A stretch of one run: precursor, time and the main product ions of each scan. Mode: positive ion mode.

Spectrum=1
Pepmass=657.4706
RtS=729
m/z 589.4804 intensiteit 100.0
m/z 590.4818 intensiteit 31.1
m/z 591.4875 intensiteit 17.2
m/z 655.5267 intensiteit 16.4
m/z 655.4075 intensiteit 12.6
m/z 592.4632 intensiteit 8.9
m/z 454.2368 intensiteit 7.9
m/z 592.8152 intensiteit 7.7
m/z 520.4761 intensiteit 7.2
m/z 655.4766 intensiteit 7.2

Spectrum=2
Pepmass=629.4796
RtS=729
m/z 629.4713 intensiteit 100.0
m/z 563.4627 intensiteit 21.3
m/z 558.4531 intensiteit 11.7
m/z 627.4985 intensiteit 9.6
m/z 333.1933 intensiteit 8.1
m/z 564.3244 intensiteit 8.1
m/z 263.1622 intensiteit 7.6
m/z 257.1689 intensiteit 7.5
m/z 626.4964 intensiteit 7.3
m/z 402.2877 intensiteit 6.9

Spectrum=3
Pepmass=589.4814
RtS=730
m/z 589.4807 intensiteit 100.0
m/z 587.5435 intensiteit 16.0
m/z 587.4192 intensiteit 5.8
m/z 104.0334 intensiteit 5.3
m/z 568.5125 intensiteit 5.2
m/z 226.9415 intensiteit 5.1
m/z 414.2273 intensiteit 4.9
m/z 494.5633 intensiteit 4.9
m/z 135.0522 intensiteit 4.8
m/z 586.4179 intensiteit 4.7

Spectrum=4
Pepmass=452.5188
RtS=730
m/z 452.5175 intensiteit 100.0
m/z 232.2854 intensiteit 14.1
m/z 214.2529 intensiteit 9.0
m/z 295.1106 intensiteit 8.8
m/z 432.8707 intensiteit 8.8
m/z 176.0374 intensiteit 8.0
m/z 389.2233 intensiteit 8.0
m/z 449.3516 intensiteit 8.0
m/z 226.2615 intensiteit 7.8
m/z 408.9500 intensiteit 7.8

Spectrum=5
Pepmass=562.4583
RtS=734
m/z 330.2511 intensiteit 100.0
m/z 559.4675 intensiteit 80.9
m/z 559.5118 intensiteit 77.9
m/z 560.5465 intensiteit 73.3
m/z 226.9532 intensiteit 64.9
m/z 294.9337 intensiteit 58.0
m/z 430.9181 intensiteit 55.0
m/z 559.3934 intensiteit 51.2
m/z 560.4846 intensiteit 51.2
m/z 527.4807 intensiteit 45.8

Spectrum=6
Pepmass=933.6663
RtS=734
m/z 933.6686 intensiteit 100.0
m/z 226.9520 intensiteit 25.3
m/z 931.6614 intensiteit 12.9
m/z 362.9168 intensiteit 12.4
m/z 929.6128 intensiteit 9.9
m/z 158.9622 intensiteit 6.9
m/z 557.3580 intensiteit 5.7
m/z 931.5706 intensiteit 5.7
m/z 289.1345 intensiteit 5.5
m/z 853.6436 intensiteit 5.3

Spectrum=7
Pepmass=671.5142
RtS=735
m/z 671.5092 intensiteit 100.0
m/z 669.5666 intensiteit 67.1
m/z 669.4935 intensiteit 33.8
m/z 668.6724 intensiteit 20.3
m/z 227.9642 intensiteit 17.2
m/z 667.4901 intensiteit 17.2
m/z 562.7008 intensiteit 16.3
m/z 220.1633 intensiteit 15.1
m/z 133.1097 intensiteit 14.8
m/z 140.1086 intensiteit 14.8

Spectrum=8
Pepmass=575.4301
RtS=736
m/z 575.4278 intensiteit 100.0
m/z 463.2954 intensiteit 18.6
m/z 464.3041 intensiteit 7.6
m/z 573.4598 intensiteit 6.4
m/z 323.2027 intensiteit 6.1
m/z 573.4166 intensiteit 5.8
m/z 572.5622 intensiteit 5.5
m/z 572.4934 intensiteit 5.2
m/z 351.1759 intensiteit 5.1
m/z 493.1936 intensiteit 4.6

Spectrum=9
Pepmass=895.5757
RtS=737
m/z 895.5657 intensiteit 100.0
m/z 609.3414 intensiteit 73.7
m/z 610.3429 intensiteit 28.9
m/z 565.3051 intensiteit 24.7
m/z 892.6487 intensiteit 20.3
m/z 611.3490 intensiteit 19.9
m/z 891.6365 intensiteit 19.4
m/z 566.2705 intensiteit 17.9
m/z 893.5216 intensiteit 17.7
m/z 891.5679 intensiteit 16.1

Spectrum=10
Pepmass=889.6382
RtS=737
m/z 889.6373 intensiteit 100.0
m/z 887.5620 intensiteit 37.8
m/z 609.3406 intensiteit 16.3
m/z 549.2422 intensiteit 13.7
m/z 609.2644 intensiteit 11.6
m/z 593.2725 intensiteit 11.4
m/z 610.2751 intensiteit 11.3
m/z 494.5689 intensiteit 9.9
m/z 226.9506 intensiteit 9.7
m/z 869.5508 intensiteit 7.5

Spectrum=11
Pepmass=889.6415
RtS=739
m/z 889.6343 intensiteit 100.0
m/z 887.5623 intensiteit 11.1
m/z 226.9484 intensiteit 9.8
m/z 887.6371 intensiteit 7.9
m/z 610.2643 intensiteit 7.2
m/z 593.2629 intensiteit 6.9
m/z 885.6503 intensiteit 6.5
m/z 869.5869 intensiteit 6.2
m/z 609.2657 intensiteit 6.0
m/z 886.5576 intensiteit 5.8

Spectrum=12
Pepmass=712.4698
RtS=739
m/z 712.4603 intensiteit 100.0
m/z 430.2128 intensiteit 44.1
m/z 432.2041 intensiteit 16.4
m/z 431.2159 intensiteit 16.1
m/z 394.2312 intensiteit 14.1
m/z 432.2519 intensiteit 10.3
m/z 710.5494 intensiteit 9.2
m/z 710.5639 intensiteit 8.3
m/z 226.9452 intensiteit 7.2
m/z 175.1275 intensiteit 6.8

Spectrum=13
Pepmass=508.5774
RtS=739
m/z 508.5737 intensiteit 100.0
m/z 505.4258 intensiteit 26.8
m/z 506.4260 intensiteit 22.0
m/z 441.2961 intensiteit 18.7
m/z 506.5323 intensiteit 16.1
m/z 256.2668 intensiteit 15.7
m/z 472.2574 intensiteit 13.0
m/z 178.1349 intensiteit 10.5
m/z 281.2626 intensiteit 10.5
m/z 379.8839 intensiteit 10.3

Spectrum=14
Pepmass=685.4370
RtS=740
m/z 685.4342 intensiteit 100.0
m/z 683.5416 intensiteit 4.5
m/z 430.2116 intensiteit 4.3
m/z 431.2065 intensiteit 3.7
m/z 683.4106 intensiteit 3.6
m/z 432.2078 intensiteit 3.4
m/z 394.2341 intensiteit 3.2
m/z 615.4984 intensiteit 3.2
m/z 417.3400 intensiteit 2.0
m/z 682.6584 intensiteit 2.0

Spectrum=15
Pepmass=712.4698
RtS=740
m/z 712.4636 intensiteit 100.0
m/z 430.2107 intensiteit 59.1
m/z 432.2110 intensiteit 25.1
m/z 431.2123 intensiteit 12.6
m/z 394.2264 intensiteit 12.3
m/z 226.9486 intensiteit 10.4
m/z 708.4960 intensiteit 7.7
m/z 295.1825 intensiteit 6.7
m/z 309.0114 intensiteit 6.7
m/z 125.1074 intensiteit 6.6

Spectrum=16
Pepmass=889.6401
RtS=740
m/z 889.6358 intensiteit 100.0
m/z 887.5626 intensiteit 23.7
m/z 551.2241 intensiteit 20.5
m/z 610.2572 intensiteit 14.6
m/z 226.9498 intensiteit 11.9
m/z 609.2639 intensiteit 11.7
m/z 611.2542 intensiteit 11.1
m/z 531.2228 intensiteit 9.3
m/z 886.5197 intensiteit 7.6
m/z 609.3527 intensiteit 6.7

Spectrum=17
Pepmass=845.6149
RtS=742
m/z 845.6066 intensiteit 100.0
m/z 843.5299 intensiteit 31.9
m/z 226.9629 intensiteit 19.3
m/z 619.2909 intensiteit 18.6
m/z 590.3819 intensiteit 15.8
m/z 841.6185 intensiteit 13.7
m/z 559.2744 intensiteit 13.3
m/z 93.9246 intensiteit 13.1
m/z 650.4866 intensiteit 12.4
m/z 842.6500 intensiteit 12.2

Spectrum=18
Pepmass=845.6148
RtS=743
m/z 845.6107 intensiteit 100.0
m/z 559.2745 intensiteit 13.4
m/z 565.2304 intensiteit 10.0
m/z 226.9505 intensiteit 9.9
m/z 842.6859 intensiteit 8.9
m/z 619.2924 intensiteit 8.6
m/z 843.5513 intensiteit 8.4
m/z 842.7462 intensiteit 8.3
m/z 778.5816 intensiteit 7.8
m/z 649.4615 intensiteit 7.5

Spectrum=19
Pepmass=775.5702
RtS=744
m/z 775.5646 intensiteit 100.0
m/z 773.5890 intensiteit 15.4
m/z 202.1470 intensiteit 12.9
m/z 560.9124 intensiteit 12.3
m/z 772.5594 intensiteit 12.0
m/z 666.4503 intensiteit 11.0
m/z 241.1652 intensiteit 10.6
m/z 164.0645 intensiteit 10.2
m/z 523.6019 intensiteit 9.9
m/z 210.1881 intensiteit 9.5

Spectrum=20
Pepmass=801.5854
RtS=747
m/z 801.5823 intensiteit 100.0
m/z 799.5093 intensiteit 34.3
m/z 798.6285 intensiteit 11.7
m/z 595.3289 intensiteit 10.9
m/z 799.6245 intensiteit 10.7
m/z 293.9910 intensiteit 10.4
m/z 312.1969 intensiteit 10.4
m/z 494.5645 intensiteit 9.8
m/z 581.3361 intensiteit 9.2
m/z 593.1085 intensiteit 9.0

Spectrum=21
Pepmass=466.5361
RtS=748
m/z 466.5335 intensiteit 100.0
m/z 242.2833 intensiteit 4.2
m/z 243.2856 intensiteit 3.0
m/z 226.9487 intensiteit 2.7
m/z 265.0125 intensiteit 2.7
m/z 214.2529 intensiteit 2.6
m/z 285.3427 intensiteit 2.4
m/z 328.2029 intensiteit 2.2
m/z 215.2444 intensiteit 2.1
m/z 180.1701 intensiteit 2.0

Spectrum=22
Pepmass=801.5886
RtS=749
m/z 801.5827 intensiteit 100.0
m/z 799.5176 intensiteit 32.8
m/z 430.9146 intensiteit 13.4
m/z 226.9528 intensiteit 13.2
m/z 595.3253 intensiteit 13.2
m/z 344.8907 intensiteit 9.4
m/z 295.3123 intensiteit 8.8
m/z 498.8086 intensiteit 8.7
m/z 461.2205 intensiteit 8.4
m/z 320.1940 intensiteit 8.2

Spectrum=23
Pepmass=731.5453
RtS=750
m/z 731.5378 intensiteit 100.0
m/z 687.4518 intensiteit 12.8
m/z 728.5212 intensiteit 11.4
m/z 729.5157 intensiteit 10.0
m/z 494.5631 intensiteit 9.1
m/z 728.5694 intensiteit 8.9
m/z 430.9141 intensiteit 8.5
m/z 666.5056 intensiteit 8.4
m/z 226.9505 intensiteit 8.2
m/z 660.2314 intensiteit 7.7

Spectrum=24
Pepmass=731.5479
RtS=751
m/z 731.5456 intensiteit 100.0
m/z 494.5710 intensiteit 35.1
m/z 226.9572 intensiteit 18.6
m/z 727.5579 intensiteit 14.9
m/z 729.5497 intensiteit 14.1
m/z 453.3455 intensiteit 10.7
m/z 687.4354 intensiteit 8.9
m/z 191.0731 intensiteit 8.4
m/z 294.2445 intensiteit 8.3
m/z 585.3998 intensiteit 8.0

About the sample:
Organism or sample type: Cyanobacteria
MS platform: maXis
Method: maXis instrument
Study: Cyanobacterial collection Plate31
Repository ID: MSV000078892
